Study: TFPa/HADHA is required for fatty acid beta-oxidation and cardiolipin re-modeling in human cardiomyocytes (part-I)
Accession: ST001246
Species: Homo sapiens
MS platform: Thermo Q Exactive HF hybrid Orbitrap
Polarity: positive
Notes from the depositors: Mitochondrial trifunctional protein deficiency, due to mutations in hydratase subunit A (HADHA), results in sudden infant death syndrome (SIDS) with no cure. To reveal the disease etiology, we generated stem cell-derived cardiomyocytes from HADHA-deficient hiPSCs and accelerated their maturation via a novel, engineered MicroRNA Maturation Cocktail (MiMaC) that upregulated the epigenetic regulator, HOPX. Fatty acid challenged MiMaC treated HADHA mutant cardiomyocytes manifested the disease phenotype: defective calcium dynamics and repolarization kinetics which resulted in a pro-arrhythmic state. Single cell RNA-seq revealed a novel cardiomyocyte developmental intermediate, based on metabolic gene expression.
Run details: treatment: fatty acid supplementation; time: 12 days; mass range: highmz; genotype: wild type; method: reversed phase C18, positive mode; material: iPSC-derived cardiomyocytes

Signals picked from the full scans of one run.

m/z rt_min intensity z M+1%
1719.0221 4.48 3.7e4 - -
1706.1672 4.48 3.6e4 1 95
1622.0598 4.48 3.5e4 - -
1340.9007 4.48 7.4e4 1 122
1642.0714 4.48 4.3e4 - -
1645.0591 4.48 3.7e4 - -
1675.0856 4.49 3.8e4 - -
1341.4026 4.50 1.2e5 1 45
1512.1032 4.50 8.4e4 1 93
1625.0853 4.50 5.8e4 1 86
1653.1035 4.50 5.4e4 1 77
1650.0864 4.50 4.2e4 - -
1618.0801 4.50 4.1e4 - -
1577.0822 4.50 1.2e5 1 85
1599.0641 4.50 9.8e4 1 97
1556.1037 4.50 5.4e4 1 50
1597.0679 4.50 4.8e4 1 86
1632.0398 4.50 4.0e4 - -
1505.0803 4.50 3.6e4 1 75
1549.0454 4.50 7.8e4 1 87
1605.1075 4.50 4.2e4 - -
1527.0642 4.50 9.1e4 1 81
1653.1272 4.50 4.4e4 1 94
1633.0534 4.50 3.9e4 - -
1596.0747 4.51 4.1e4 - -
1619.0626 4.52 4.0e4 - -
1520.0428 4.52 3.7e4 1 85
1542.0222 4.52 3.5e4 1 81
1641.0502 4.52 3.5e4 1 77
1828.2319 4.55 9.7e4 1 94
1561.1080 4.55 6.6e4 - -
1651.1049 4.55 6.0e4 1 78
1629.1162 4.55 5.9e4 1 89
1420.5512 4.55 3.9e4 1 40
1671.0920 4.55 3.5e4 1 127
1227.7220 4.55 7.1e4 - -
1715.1158 4.55 4.6e4 1 58
1610.1215 4.55 4.5e4 1 118
1254.7826 4.55 3.8e4 - -
1283.6745 4.55 3.8e4 1 69
1713.0988 4.55 8.0e4 - -
1693.1267 4.55 6.6e4 1 35
1406.9230 4.55 6.2e4 1 35
1670.1469 4.55 4.4e4 - -
1407.4272 4.55 4.0e4 - -
1254.2990 4.55 3.7e4 1 71
1219.7022 4.56 5.3e4 - -
1671.0822 4.56 4.2e4 - -
1224.8195 4.56 4.1e4 2 96
1225.7187 4.56 2.8e5 1 70
1691.1159 4.56 1.1e5 1 97
1669.1116 4.56 6.1e4 1 71
1644.0802 4.56 5.7e4 1 112
1649.0975 4.56 4.7e4 1 88
1711.9745 4.56 4.0e4 1 81
1405.9215 4.56 3.9e4 - -
1664.0573 4.56 3.7e4 1 115
1721.0014 4.56 3.5e4 1 76
1229.7769 4.56 1.2e5 1 78
1706.0736 4.56 5.7e4 1 85
1605.0918 4.56 4.4e4 1 37
1230.2922 4.56 4.2e4 2 228
1288.3051 4.56 3.8e4 - -
1657.5747 4.56 3.7e4 1 67
1220.7054 4.56 3.5e4 1 51
1687.0645 4.57 3.8e4 - -
1684.0851 4.57 6.0e4 1 91
1659.0392 4.58 6.1e4 - -
1598.0665 4.58 5.0e4 - -
1620.0581 4.58 4.5e4 - -
1658.0757 4.58 4.3e4 - -
1702.0352 4.58 3.8e4 - -
1594.0540 4.58 2.5e5 1 92
1616.0347 4.58 1.8e5 - -
1591.0560 4.58 6.4e4 - -
1626.0663 4.58 5.2e4 - -
1978.2822 4.58 5.1e4 1 112
1553.0795 4.59 2.3e5 1 89
1522.5794 4.59 2.1e5 - -
1549.0637 4.59 1.4e5 - -
1545.0808 4.59 1.0e5 - -
1568.0447 4.59 8.6e4 1 115
1472.5970 4.60 3.6e5 2 99
1550.0988 4.60 3.5e5 1 78
1516.0637 4.60 3.4e5 1 103
1874.3680 4.60 3.4e5 - -
1531.1100 4.60 3.1e5 1 93
1823.8836 4.60 3.1e5 - -
1520.0846 4.60 2.9e5 1 74
1505.5827 4.60 2.5e5 2 141
1480.5842 4.60 2.4e5 1 64
1851.8803 4.60 2.3e5 1 117
1501.5845 4.60 2.3e5 1 107
1862.8706 4.60 2.2e5 - -
1467.6122 4.60 2.1e5 1 133
1511.0531 4.60 2.0e5 - -
1546.0749 4.60 2.0e5 1 86
1864.3772 4.60 1.8e5 - -
1498.5892 4.60 1.6e5 - -
1528.0638 4.60 1.6e5 1 63
